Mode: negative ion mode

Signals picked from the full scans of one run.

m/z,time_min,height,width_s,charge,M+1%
183.017,11.70,1.1e1,6,-,-
137.013,11.70,2.6e1,4,-,-
265.153,11.71,3.7e1,7,-,-
206.977,11.71,2.3e1,14,-,-
216.853,11.72,1.0e1,4,-,-
418.972,11.72,5.1e0,3,-,-
114.938,11.73,2.1e1,6,-,-
112.989,11.74,1.1e1,5,-,-
144.923,11.75,3.1e1,9,-,-
741.471,11.77,1.2e1,5,-,-
126.933,11.77,1.0e1,3,-,-
816.503,11.78,1.7e1,7,-,-
137.012,11.79,2.6e1,3,-,-
145.934,11.79,1.5e1,5,-,-
162.986,11.80,1.8e1,8,-,-
101.936,11.80,1.2e1,3,-,-
217.862,11.80,1.1e1,5,-,-
174.875,11.81,1.3e1,6,-,-
102.950,11.83,3.7e1,4,-,-
485.280,11.83,1.9e1,5,-,-
134.989,11.83,1.2e1,6,-,-
154.941,11.83,5.1e0,11,-,-
707.475,11.84,1.4e1,5,-,-
143.994,11.85,6.1e0,3,-,-
173.931,11.85,6.1e0,7,-,-
134.893,11.86,2.6e1,7,-,-
127.930,11.86,6.1e0,6,-,-
144.925,11.88,4.1e1,27,-,-
137.009,11.89,3.0e1,7,-,-
145.931,11.89,2.2e1,7,-,-
117.929,11.90,3.5e1,8,-,-
200.861,11.90,1.4e1,6,-,-
172.872,11.91,1.2e1,6,-,-
134.990,11.91,8.3e0,3,-,-
815.498,11.92,4.3e1,10,-,-
817.511,11.93,1.3e1,4,-,-
311.165,11.93,1.1e1,6,-,-
183.018,11.93,8.1e0,4,-,-
113.927,11.93,8.1e0,6,-,-
187.979,11.94,9.1e0,3,-,-
134.896,11.95,1.6e1,4,-,-
815.513,11.96,3.0e1,4,-,-
707.464,11.97,1.5e1,5,-,-
706.472,11.97,7.1e0,5,-,-
112.989,11.98,1.0e1,12,-,-
455.793,11.98,4.1e0,6,-,-
102.952,11.99,2.6e1,4,-,-
707.452,12.01,2.0e1,15,-,-
126.929,12.02,7.1e0,4,-,-
272.791,12.02,1.4e1,7,-,-
112.985,12.02,1.4e1,10,-,-
311.175,12.03,1.6e1,4,-,-
815.493,12.04,3.5e1,9,-,-
154.940,12.05,4.1e0,4,-,-
125.932,12.06,3.3e1,9,-,-
114.936,12.06,2.3e1,22,-,-
171.936,12.06,7.1e0,4,-,-
101.934,12.07,1.2e1,6,-,-
145.933,12.08,1.6e1,5,-,-
102.951,12.08,3.2e1,3,-,-
178.980,12.08,1.4e1,7,-,-
173.875,12.08,1.3e1,5,-,-
685.468,12.09,1.4e1,3,-,-
113.925,12.10,1.1e1,5,-,-
134.989,12.11,1.2e1,5,-,-
118.929,12.12,1.5e1,3,-,-
172.868,12.12,1.4e1,8,-,-
146.939,12.13,1.6e1,6,-,-
134.895,12.13,1.5e1,8,-,-
119.917,12.13,5.1e0,6,-,-
200.861,12.14,1.2e1,10,-,-
118.991,12.14,9.1e0,8,-,-
199.856,12.15,1.9e1,7,-,-
136.893,12.15,9.1e0,10,-,-
126.929,12.16,9.1e0,4,-,-
102.952,12.17,2.7e1,5,-,-
129.942,12.17,5.1e0,7,-,-
113.928,12.19,9.1e0,4,-,-
815.494,12.19,4.1e1,3,-,-
816.512,12.19,2.3e1,4,-,-
187.857,12.19,1.1e1,6,-,-
127.942,12.19,7.1e0,8,-,-
190.928,12.21,1.3e1,6,-,-
272.792,12.21,1.3e1,7,-,-
101.937,12.22,1.4e1,4,-,-
135.902,12.22,6.1e0,3,-,-
123.902,12.23,4.5e0,7,-,-
117.930,12.24,3.4e1,26,-,-
118.999,12.24,1.1e1,4,-,-
144.927,12.25,3.9e1,11,-,-
145.930,12.25,1.4e1,4,-,-
154.938,12.26,8.0e0,6,-,-
817.498,12.27,1.0e1,3,-,-
485.289,12.28,2.8e1,6,-,-
168.986,12.28,7.1e0,3,-,-
137.011,12.29,3.9e1,50,-,-
102.949,12.29,2.5e1,11,-,-
178.982,12.29,1.2e1,7,-,-
114.939,12.30,2.0e1,6,-,-
445.234,12.30,6.1e0,7,-,-
197.864,12.30,6.1e0,6,-,-
173.932,12.30,5.8e0,3,-,-
146.942,12.30,1.3e1,4,-,-
187.983,12.30,1.2e1,5,-,-
839.516,12.30,7.1e0,2,-,-
117.928,12.31,4.3e1,5,-,-
112.986,12.32,1.4e1,6,-,-
542.743,12.32,5.1e0,8,-,-
126.932,12.33,7.1e0,6,-,-
311.167,12.34,2.4e1,5,-,-
707.464,12.34,2.2e1,6,-,-
685.474,12.35,1.4e1,4,-,-
109.939,12.35,5.4e0,5,-,-
134.895,12.35,1.6e1,12,-,-
187.855,12.35,9.1e0,5,-,-
128.932,12.35,8.1e0,5,-,-
127.939,12.36,9.1e0,5,-,-
102.947,12.37,2.4e1,4,-,-
123.939,12.37,5.1e0,4,-,-
816.507,12.38,2.6e1,14,-,-
190.929,12.38,8.1e0,4,-,-
217.860,12.38,5.3e0,5,-,-
162.988,12.39,1.9e1,5,-,-
178.976,12.40,1.0e1,5,-,-
172.871,12.40,1.0e1,5,-,-
144.923,12.41,3.1e1,6,-,-
110.950,12.41,7.1e0,6,-,-
741.476,12.41,1.5e1,5,-,-
216.862,12.41,1.4e1,3,-,-
134.992,12.41,1.2e1,7,-,-
142.938,12.41,6.1e0,4,-,-
429.807,12.41,6.1e0,4,-,-
163.904,12.41,5.1e0,5,-,-
815.480,12.42,3.2e1,4,-,-
125.874,12.42,5.1e0,5,-,-
125.931,12.43,3.7e1,43,-,-
146.940,12.43,1.5e1,4,-,-
103.921,12.43,1.1e1,9,-,-
113.925,12.43,8.0e0,5,-,-
173.876,12.44,9.9e0,4,-,-
112.986,12.44,9.1e0,4,-,-
200.862,12.45,1.4e1,3,-,-
160.910,12.45,5.8e0,3,-,-
741.461,12.46,1.6e1,4,-,-
190.932,12.46,7.1e0,10,-,-
143.991,12.46,7.1e0,5,-,-
593.169,12.46,7.1e0,4,-,-
167.877,12.47,5.1e0,5,-,-
815.498,12.48,4.4e1,7,-,-
173.928,12.49,8.1e0,4,-,-
837.513,12.51,6.7e0,5,-,-
129.934,12.51,4.1e0,3,-,-
102.948,12.52,2.5e1,5,-,-
188.854,12.52,6.1e0,5,-,-
311.170,12.52,4.2e1,19,-,-
183.015,12.52,1.6e1,7,-,-
114.940,12.53,2.1e1,6,-,-
178.979,12.53,8.5e0,4,-,-
103.921,12.53,8.1e0,3,-,-
126.936,12.54,9.1e0,7,-,-
102.951,12.55,2.4e1,11,-,-
206.979,12.55,1.9e1,10,-,-
145.927,12.56,1.3e1,4,-,-
146.940,12.56,1.2e1,5,-,-
476.185,12.56,8.1e0,5,-,-
134.897,12.57,1.9e1,8,-,-
173.871,12.57,1.3e1,7,-,-
742.495,12.58,6.1e0,7,-,-
174.869,12.59,2.1e1,9,-,-
178.973,12.59,1.0e1,4,-,-
217.866,12.59,7.1e0,5,-,-
171.876,12.60,6.1e0,6,-,-
815.500,12.61,4.2e1,5,-,-
162.984,12.61,1.7e1,6,-,-
199.851,12.61,1.6e1,6,-,-
451.330,12.62,4.1e0,4,-,-
117.929,12.63,3.6e1,26,-,-
312.179,12.63,7.1e0,5,-,-
136.899,12.63,6.1e0,5,-,-
187.860,12.63,5.1e0,4,-,-
216.855,12.64,1.5e1,4,-,-
418.969,12.64,5.1e0,4,-,-
817.499,12.65,1.3e1,8,-,-
815.488,12.68,3.9e1,5,-,-
114.942,12.68,1.4e1,4,-,-
113.929,12.68,1.0e1,11,-,-
136.892,12.68,7.1e0,5,-,-
137.008,12.68,2.7e1,3,-,-
112.988,12.68,1.4e1,11,-,-
117.932,12.69,3.5e1,8,-,-
199.855,12.69,2.1e1,4,-,-
145.931,12.69,1.7e1,4,-,-
118.998,12.69,9.1e0,5,-,-
705.437,12.71,1.5e1,6,-,-
101.936,12.72,1.5e1,5,-,-
709.482,12.72,5.1e0,3,-,-
311.169,12.73,3.6e1,3,-,-
134.901,12.73,1.3e1,5,-,-
128.930,12.73,8.7e0,4,-,-
681.452,12.73,6.1e0,5,-,-
